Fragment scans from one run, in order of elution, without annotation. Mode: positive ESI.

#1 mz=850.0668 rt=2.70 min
dominant [70-100%]: [808.0021]
major [30-70%]: [809.0010]
minor [10-30%]: [447.0859 451.9656 582.1887 584.0054 593.0192 622.0418 644.0195 676.0003 791.0332 847.3993]
trace [0-10%]: [259.9417 322.1909 328.9928 404.9637 501.9457 544.9808 585.9034 602.0167 664.1194 675.9501 676.0577 688.1375 690.1664 695.9583 702.8315 750.3471]

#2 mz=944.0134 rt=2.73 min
dominant [70-100%]: [128.0456 197.9941 322.0088 500.3095 577.6102 622.0076 655.9420 657.9720 709.0369]
major [30-70%]: [266.0982 322.1895 464.3169 486.3350 697.1656 712.2271 758.8752 791.7507 872.0318 872.1464 876.2346]
minor [10-30%]: [490.1532 811.8178 877.1094 891.5244 906.6629]

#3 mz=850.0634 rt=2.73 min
dominant [70-100%]: [808.0015]
major [30-70%]: [808.9973]
minor [10-30%]: [98.1030 168.0406 226.9330 227.1262 229.1047 391.9319 431.9856 473.2694 563.9625 631.4835 675.9597]
trace [0-10%]: [191.0277 228.9029 230.9290 328.9724 388.0531 431.9506 472.6725 544.9644 590.2034 612.1734 620.9100 631.2764 643.9991 766.0147 810.0066]

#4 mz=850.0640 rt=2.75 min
dominant [70-100%]: [808.0060]
major [30-70%]: [850.0538]
minor [10-30%]: [247.9100 451.9455 510.9302 543.9625 610.8036 627.9775 633.2690 655.9810 675.9893 809.0015]
trace [0-10%]: [328.9762 387.9089 391.9409 394.8387 409.9505 542.1218 593.9446 675.9487 686.1497 687.0130 721.0776 762.8672 765.6368 787.4250 811.0037 812.0571]

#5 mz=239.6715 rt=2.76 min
dominant [70-100%]: [139.1229]
major [30-70%]: [157.1353 160.0979]
minor [10-30%]: [95.0494 100.0774 114.0910 118.0849 126.0926 127.0970 140.1297 142.0812 163.1195 164.1041 195.0970 204.1432 221.1108 221.1875 222.0553 222.1166]
trace [0-10%]: [124.0403 143.0742 158.1332 163.9680 164.7972 229.1678 236.9682 236.9845]

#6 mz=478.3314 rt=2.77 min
dominant [70-100%]: [322.1922]
major [30-70%]: [139.1246 157.1348 160.1042]
minor [10-30%]: [126.0941 158.1390 161.1078 208.8603 238.1139 269.0783 313.1293 323.2063 352.0836 372.2548 389.0190 403.3495 421.3702 461.2830 472.2937]
trace [0-10%]: [322.9911 329.3173 391.9475]

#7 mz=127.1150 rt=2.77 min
dominant [70-100%]: [127.1120]
major [30-70%]: [83.0525]

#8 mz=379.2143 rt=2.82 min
dominant [70-100%]: [379.2190]
major [30-70%]: [202.1189 272.1482]
minor [10-30%]: [123.1200 144.0693 149.0603 157.0624 185.1650 202.0771 216.1219 229.1527 241.1481 245.1534 250.1507 261.1173 262.1216 271.1716 274.0046 313.1949 324.2200 341.1435 355.6971]
trace [0-10%]: [285.1849 322.2136 361.2286]

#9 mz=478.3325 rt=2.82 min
dominant [70-100%]: [157.1385 322.1995]
major [30-70%]: [461.3068]
minor [10-30%]: [155.1194 158.1353 190.8445 289.0934 307.0793 317.9735 351.1395 380.1223]
trace [0-10%]: [302.2147 323.3347 462.1712]

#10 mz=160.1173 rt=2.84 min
dominant [70-100%]: [160.1133]
major [30-70%]: [140.1113]
minor [10-30%]: [100.0760 112.0801 122.1003 125.0850 126.0903 141.1161 141.9536 153.1346 157.1370 158.1205]
trace [0-10%]: [146.8763]

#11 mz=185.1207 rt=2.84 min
dominant [70-100%]: [111.0559 141.0040 162.0080 181.1263]
major [30-70%]: [145.1104]

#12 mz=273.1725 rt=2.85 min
dominant [70-100%]: [110.0987 237.1624 257.1435 262.1521]
major [30-70%]: [141.9676 173.1323 246.9178]

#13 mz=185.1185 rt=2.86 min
dominant [70-100%]: [185.1150]
minor [10-30%]: [125.1016 143.9545]
trace [0-10%]: [121.2423]

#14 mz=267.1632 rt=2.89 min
dominant [70-100%]: [153.0177 174.1392 202.1263 233.0660 251.1709]

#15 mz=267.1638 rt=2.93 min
dominant [70-100%]: [147.0743]
major [30-70%]: [123.1172 189.1258 265.2596]
minor [10-30%]: [248.1435]

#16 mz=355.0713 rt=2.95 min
dominant [70-100%]: [261.0208]
major [30-70%]: [82.9486 225.1117 250.9890 255.0850]
minor [10-30%]: [143.0929 197.0598 240.0563 259.0730 262.0319 273.0964 274.0931 313.0455 327.2241 331.2063 335.9816 338.9747]
trace [0-10%]: [160.9938 278.2486]

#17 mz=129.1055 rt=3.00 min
dominant [70-100%]: [129.1036]
minor [10-30%]: [113.9636]

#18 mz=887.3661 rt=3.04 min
dominant [70-100%]: [887.3627]
minor [10-30%]: [170.0911 284.1045 300.0892 359.0218 377.1282 404.1748 411.6602 413.9348 485.2315 500.3203 523.9235 527.2083 591.5818 613.7476 636.2970 766.3362]
trace [0-10%]: [274.0714 463.1133 526.1367 612.7711 695.1588 704.6617 749.7887 783.2991 818.3549 874.3415 883.5958]

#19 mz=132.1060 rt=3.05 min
dominant [70-100%]: [132.1032]
major [30-70%]: [86.0962]
minor [10-30%]: [100.0484]

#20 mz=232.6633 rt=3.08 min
dominant [70-100%]: [160.0956]
major [30-70%]: [143.1223 163.1073]
minor [10-30%]: [99.0457 109.0699 118.0926 125.1082 139.1185 142.0905 144.1218 161.1007 173.0915 206.1177 231.1035]
trace [0-10%]: [213.9549]

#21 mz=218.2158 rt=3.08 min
dominant [70-100%]: [218.2139]
minor [10-30%]: [136.9346]
trace [0-10%]: [201.1064 205.1124]

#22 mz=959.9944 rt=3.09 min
dominant [70-100%]: [377.0470]
major [30-70%]: [355.0638 356.0660 731.0973 747.0666 957.9818 958.4409]
minor [10-30%]: [170.0732 212.1096 261.0219 274.0993 322.2041 357.1594 393.0142 400.0255 402.1933 422.2115 469.0135 488.9947 555.1078 601.9486 610.1816 630.9338 647.9709 787.0322 801.9800 950.7240 957.5691]

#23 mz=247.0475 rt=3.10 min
dominant [70-100%]: [197.0089]
major [30-70%]: [145.0262 149.9901 181.0636 215.0175 224.0181 245.0885]
minor [10-30%]: [119.9222 160.0948 167.1127 184.0482 192.0151 196.9574 206.0259 212.0423 224.1003 226.0195 231.0757 233.0289]
trace [0-10%]: [153.0567 197.8617 236.0412]

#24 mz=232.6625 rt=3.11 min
dominant [70-100%]: [143.1167 160.0992]
major [30-70%]: [100.0765 101.0594 112.0851 119.0868 124.0891 126.0979 126.1099 137.0998 142.0876 205.1193]
minor [10-30%]: [82.0643 99.0738 126.0687 163.1010 214.0807 231.0792]

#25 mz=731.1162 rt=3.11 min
dominant [70-100%]: [377.0468]
minor [10-30%]: [355.0606 378.0440]
trace [0-10%]: [214.0962 235.0045 236.0182 271.0365 275.1118 298.0874 315.1082 343.1800 349.0866 356.0652 379.0438 383.4404 384.0691 390.9851 412.0112 478.3401 495.0642 503.2111 517.9904 539.1438 551.0723 552.0861 644.0129 648.1335 699.2413]

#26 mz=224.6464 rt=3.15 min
dominant [70-100%]: [112.0771 129.1027 160.0982 163.1078]
major [30-70%]: [127.0855]
minor [10-30%]: [110.0622 142.0854 223.0661 223.1010 223.1220]
trace [0-10%]: [164.1133 207.8851]

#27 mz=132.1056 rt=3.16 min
dominant [70-100%]: [132.1024]
minor [10-30%]: [86.0987 100.0128]

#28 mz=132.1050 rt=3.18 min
dominant [70-100%]: [132.1024]
major [30-70%]: [86.0953]
minor [10-30%]: [109.5264 113.9691]
trace [0-10%]: [115.8309]

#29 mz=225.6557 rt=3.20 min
dominant [70-100%]: [160.0889]
major [30-70%]: [100.0681 100.0787 114.0929 129.1037 163.1061 188.9946]
minor [10-30%]: [110.0711 112.0754 127.0855 128.0906 142.0903 144.0873 157.0953 161.1018 173.0057 186.9855 224.1442]
trace [0-10%]: [144.0221]

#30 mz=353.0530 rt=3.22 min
dominant [70-100%]: [353.0498]
minor [10-30%]: [271.0718]
trace [0-10%]: [117.0824 186.2328 202.1058 231.0839 241.1859 244.1023 255.0859 268.1673 272.0706 273.0840 274.9850 275.2637 287.0724 289.0904 293.1252 311.1923 316.9471 317.0558 319.1792 327.2270 333.2097]

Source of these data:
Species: Homo sapiens
MS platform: maXis
Preparation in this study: Extraction followed a lab SOP for saliva extraction; LC-MS/MS on a maXis instrument.
Study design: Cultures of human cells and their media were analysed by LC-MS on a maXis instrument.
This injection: material: cell culture; method: maXis
Title: Human cell cultures
Accession: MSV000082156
